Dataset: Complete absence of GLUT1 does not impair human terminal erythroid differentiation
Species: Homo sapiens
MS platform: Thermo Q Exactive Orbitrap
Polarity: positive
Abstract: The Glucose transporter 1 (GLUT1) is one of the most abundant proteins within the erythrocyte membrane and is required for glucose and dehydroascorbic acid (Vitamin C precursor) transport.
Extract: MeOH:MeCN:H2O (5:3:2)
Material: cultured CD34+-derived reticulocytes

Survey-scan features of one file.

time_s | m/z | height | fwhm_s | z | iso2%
38 | 70.0660 | 5.8e5 | 2 | - | -
38 | 148.1331 | 4.0e5 | 1 | - | -
38 | 484.2760 | 3.7e5 | 2 | 1 | -
38 | 170.0325 | 2.8e5 | 2 | - | -
39 | 348.0699 | 1.3e6 | 3 | 1 | -
39 | 238.8623 | 5.6e5 | 7 | - | -
39 | 222.8884 | 5.0e5 | 7 | - | -
39 | 370.0518 | 4.0e5 | 2 | - | -
39 | 260.0528 | 3.0e5 | 2 | - | -
39 | 244.0789 | 3.8e5 | 2 | - | -
39 | 354.1688 | 3.4e5 | 2 | - | -
39 | 159.0627 | 3.6e5 | 2 | - | -
39 | 154.0974 | 3.4e5 | 1 | - | -
40 | 204.1229 | 1.8e7 | 1 | 1 | 1
40 | 202.1800 | 3.5e6 | 1 | 1 | -
40 | 307.0828 | 2.3e6 | 1 | 2 | -
40 | 192.1593 | 4.4e5 | 1 | - | -
40 | 613.1586 | 3.4e5 | 2 | 1 | -
40 | 222.1123 | 2.8e5 | 2 | - | -
40 | 224.1279 | 2.6e5 | 2 | - | -
40 | 314.0841 | 2.6e5 | 2 | - | -
40 | 274.0917 | 2.6e5 | 2 | - | -
40 | 308.0906 | 1.6e7 | 1 | 1 | 5
40 | 241.1544 | 1.4e7 | 1 | 1 | -
40 | 229.1545 | 9.3e6 | 1 | 1 | -
40 | 330.0726 | 5.2e6 | 2 | 1 | 4
40 | 112.1124 | 2.2e6 | 2 | 1 | -
40 | 102.1282 | 2.1e6 | 1 | 1 | -
40 | 346.0465 | 1.8e6 | 1 | 1 | 10
40 | 352.0545 | 1.8e6 | 2 | 1 | -
40 | 215.0160 | 1.3e6 | 2 | - | -
40 | 374.0364 | 1.0e6 | 2 | 1 | -
40 | 368.0285 | 1.0e6 | 2 | 1 | 11
40 | 222.0847 | 8.0e5 | 2 | - | -
40 | 243.1827 | 7.8e5 | 1 | 2 | -
40 | 390.0103 | 7.2e5 | 2 | 1 | 9
40 | 182.0811 | 6.7e5 | 2 | - | -
40 | 179.0484 | 6.2e5 | 1 | - | -
40 | 384.7715 | 5.7e5 | 2 | 2 | -
40 | 238.0586 | 5.1e5 | 2 | - | -
40 | 236.9979 | 5.1e5 | 2 | - | -
40 | 183.0763 | 4.3e5 | 2 | - | -
40 | 213.1232 | 4.0e5 | 1 | - | -
40 | 158.1539 | 3.5e5 | 2 | - | -
40 | 194.1175 | 3.3e5 | 2 | - | -
40 | 485.3580 | 3.1e5 | 1 | - | -
40 | 366.1325 | 3.1e5 | 1 | - | -
40 | 256.8501 | 3.0e5 | 1 | 3 | -
40 | 322.0764 | 2.9e5 | 2 | - | -
40 | 136.0757 | 2.9e5 | 2 | - | -
40 | 215.1389 | 2.9e5 | 1 | - | -
40 | 344.0583 | 2.7e5 | 2 | - | -
40 | 252.9718 | 2.6e5 | 2 | - | -
40 | 178.1225 | 2.5e5 | 1 | - | -
40 | 98.9846 | 1.1e7 | 5 | - | -
40 | 164.9300 | 3.2e6 | 9 | - | -
40 | 180.9037 | 2.6e6 | 8 | - | -
40 | 142.9480 | 2.4e6 | 8 | - | -
40 | 196.8777 | 9.1e5 | 8 | - | -
40 | 158.9219 | 6.9e5 | 8 | - | -
40 | 79.0220 | 6.8e5 | 3 | - | -
40 | 218.1385 | 3.6e5 | 2 | - | -
40 | 174.8958 | 2.5e5 | 8 | - | -
41 | 278.8805 | 2.6e5 | 6 | - | -
42 | 262.9066 | 3.9e5 | 6 | - | -
43 | 113.0713 | 3.8e5 | 6 | - | -
45 | 123.0555 | 4.8e5 | 11 | - | -
45 | 74.0609 | 3.8e5 | 15 | - | -
48 | 308.0905 | 9.0e6 | 4 | 1 | 4
48 | 179.0484 | 3.1e5 | 5 | 1 | -
48 | 307.0829 | 2.1e6 | 5 | 2 | -
48 | 613.1586 | 4.0e5 | 5 | 1 | 10
48 | 183.0764 | 3.4e5 | 4 | 1 | -
50 | 215.0160 | 1.5e6 | 8 | 1 | 1
50 | 131.9298 | 3.2e5 | 26 | - | -
51 | 210.0607 | 3.0e5 | 9 | 1 | -
51 | 424.1014 | 2.6e5 | 10 | 1 | -
53 | 344.0907 | 2.5e5 | 7 | - | -
54 | 182.0811 | 5.8e5 | 7 | 1 | -
54 | 136.0757 | 2.6e5 | 7 | 1 | -
57 | 322.0764 | 2.2e6 | 10 | 1 | -
57 | 87.0811 | 7.8e5 | 57 | - | -
57 | 344.0583 | 6.1e5 | 13 | 1 | 3
57 | 366.1325 | 2.9e5 | 7 | 1 | -
59 | 241.1543 | 1.0e6 | 16 | 1 | -
59 | 304.0658 | 3.8e5 | 10 | 1 | -
61 | 132.1019 | 4.4e5 | 9 | 1 | -
61 | 86.0971 | 2.5e5 | 9 | - | -
66 | 140.0817 | 3.3e5 | 30 | - | -
80 | 158.0028 | 2.7e5 | 54 | - | -
85 | 166.0862 | 2.6e5 | 12 | 1 | -
86 | 141.9585 | 9.3e5 | 53 | - | -
88 | 380.1480 | 3.9e5 | 11 | 1 | 4
93 | 141.1133 | 2.9e6 | 62 | 1 | -
93 | 139.9821 | 3.1e5 | 43 | - | -
97 | 222.1123 | 2.5e5 | 55 | 1 | -
98 | 322.0766 | 8.2e5 | 3 | 1 | 2
98 | 158.9613 | 6.4e5 | 47 | 1 | -
99 | 87.0047 | 3.4e5 | 53 | - | -
99 | 194.1175 | 3.2e5 | 2 | - | -
99 | 128.9509 | 2.7e5 | 56 | - | -
99 | 220.1178 | 1.4e6 | 2 | 1 | -
99 | 195.1226 | 7.0e5 | 2 | 1 | -
99 | 217.1046 | 4.1e5 | 2 | 1 | -
99 | 242.0997 | 2.4e5 | 2 | 1 | -
100 | 243.1828 | 1.6e6 | 2 | 2 | -
100 | 302.1960 | 1.1e6 | 2 | 1 | -
100 | 256.8503 | 9.3e5 | 1 | 3 | -
100 | 384.7718 | 5.5e5 | 1 | 2 | -
101 | 293.1908 | 2.0e6 | 1 | 2 | -
101 | 279.6861 | 1.8e6 | 1 | - | -
101 | 290.1891 | 8.7e5 | 1 | 3 | -
101 | 318.1660 | 5.1e5 | 2 | 1 | -
101 | 585.3745 | 5.1e5 | 1 | 1 | -
101 | 434.7801 | 3.0e5 | 1 | 2 | -
101 | 263.6842 | 2.8e5 | 2 | - | -
101 | 828.0892 | 2.7e5 | 1 | - | -
101 | 247.1290 | 3.8e5 | 2 | - | -
101 | 271.1779 | 2.7e5 | 1 | - | -
101 | 188.0708 | 5.2e6 | 1 | 1 | -
101 | 239.1491 | 4.9e6 | 2 | - | -
101 | 205.0975 | 2.5e6 | 1 | - | -
101 | 261.1447 | 2.4e6 | 1 | 1 | -
101 | 294.8613 | 1.0e6 | 1 | 3 | -
101 | 261.1313 | 8.2e5 | 2 | - | -
101 | 256.1756 | 5.3e5 | 2 | - | -
101 | 441.7882 | 3.5e5 | 1 | - | -
101 | 133.0862 | 2.8e5 | 2 | - | -
101 | 146.0603 | 2.7e5 | 1 | - | -
102 | 300.2007 | 1.5e6 | 2 | 1 | -
102 | 283.1754 | 1.5e6 | 1 | - | -
102 | 714.8100 | 1.0e6 | 2 | - | -
102 | 714.5599 | 9.5e5 | 1 | 3 | -
102 | 344.2282 | 5.0e5 | 1 | - | -
102 | 316.2122 | 2.7e5 | 2 | - | -
103 | 779.5190 | 1.0e6 | 2 | - | -
103 | 779.4281 | 8.2e5 | 2 | - | -
103 | 115.0758 | 3.9e5 | 2 | - | -
103 | 347.1239 | 2.8e5 | 2 | 1 | -
103 | 130.1593 | 1.2e6 | 2 | 1 | -
104 | 416.2279 | 2.8e5 | 1 | - | -
104 | 263.1028 | 7.5e5 | 2 | 1 | -
104 | 114.0918 | 2.8e5 | 2 | - | -
104 | 241.2038 | 1.0e6 | 2 | 2 | -
105 | 721.2876 | 2.6e5 | 2 | - | -
106 | 113.0966 | 3.6e5 | 2 | - | -
106 | 73.0657 | 4.8e5 | 3 | - | -
106 | 218.2115 | 4.2e5 | 1 | - | -
106 | 123.1171 | 2.5e5 | 2 | - | -
106 | 213.1418 | 2.5e5 | 2 | - | -
107 | 355.0632 | 3.2e6 | 2 | 1 | 4
107 | 342.2637 | 2.0e6 | 1 | 1 | -
107 | 361.1392 | 9.3e5 | 2 | 1 | -
107 | 212.0916 | 4.3e5 | 1 | - | -
108 | 247.1074 | 4.7e7 | 1 | 1 | 1
108 | 269.0892 | 1.3e7 | 1 | 1 | 1
108 | 201.1020 | 1.1e7 | 1 | 1 | -
108 | 188.0704 | 8.2e6 | 1 | 1 | -
108 | 229.0970 | 7.0e6 | 1 | 1 | -
108 | 205.0970 | 5.7e6 | 1 | 1 | -
108 | 309.1263 | 4.9e6 | 1 | 1 | 4
108 | 159.0916 | 4.9e6 | 1 | 1 | -
108 | 130.0652 | 4.0e6 | 1 | 1 | -
108 | 515.1897 | 2.4e6 | 1 | 1 | -
108 | 89.5074 | 1.8e6 | 8 | - | -
108 | 113.9640 | 1.7e6 | 10 | 1 | -
108 | 285.0632 | 1.4e6 | 1 | 1 | 9
108 | 493.2075 | 1.4e6 | 1 | 1 | -
108 | 353.1161 | 1.3e6 | 1 | 1 | -
108 | 118.0865 | 8.5e5 | 9 | - | -
108 | 187.0864 | 7.5e5 | 1 | - | -
108 | 132.0808 | 6.2e5 | 1 | - | -
108 | 291.0711 | 5.9e5 | 2 | 1 | -
108 | 146.0600 | 5.8e5 | 1 | - | -
108 | 118.0654 | 4.9e5 | 1 | - | -
108 | 170.0599 | 4.7e5 | 1 | - | -
108 | 331.1082 | 4.4e5 | 1 | - | -
108 | 537.1716 | 3.8e5 | 1 | - | -
108 | 91.5053 | 3.6e5 | 7 | - | -
108 | 248.1051 | 3.5e5 | 1 | - | -
108 | 292.1652 | 3.5e5 | 1 | - | -
108 | 187.0626 | 3.1e5 | 1 | - | -
108 | 584.2628 | 2.9e5 | 1 | - | -
108 | 144.0807 | 2.6e5 | 1 | - | -
108 | 239.1058 | 2.6e5 | 11 | - | -
108 | 522.3549 | 2.8e5 | 8 | 1 | -
108 | 182.0811 | 4.0e5 | 1 | - | -
109 | 115.0756 | 5.4e6 | 2 | 1 | -
109 | 97.0653 | 8.6e5 | 2 | - | -
109 | 137.1324 | 4.9e5 | 2 | 1 | -
109 | 69.0707 | 4.5e5 | 2 | - | -
110 | 188.2007 | 1.7e6 | 2 | 1 | -
110 | 98.5125 | 1.2e6 | 12 | - | -
110 | 115.9644 | 4.5e5 | 10 | - | -
110 | 246.2424 | 2.9e6 | 2 | 1 | -
110 | 111.0205 | 2.6e6 | 8 | - | -
110 | 110.0204 | 2.6e6 | 12 | - | -
110 | 114.0737 | 1.2e6 | 7 | - | -
110 | 139.9878 | 1.1e6 | 8 | - | -
110 | 154.9902 | 9.8e5 | 11 | 1 | -
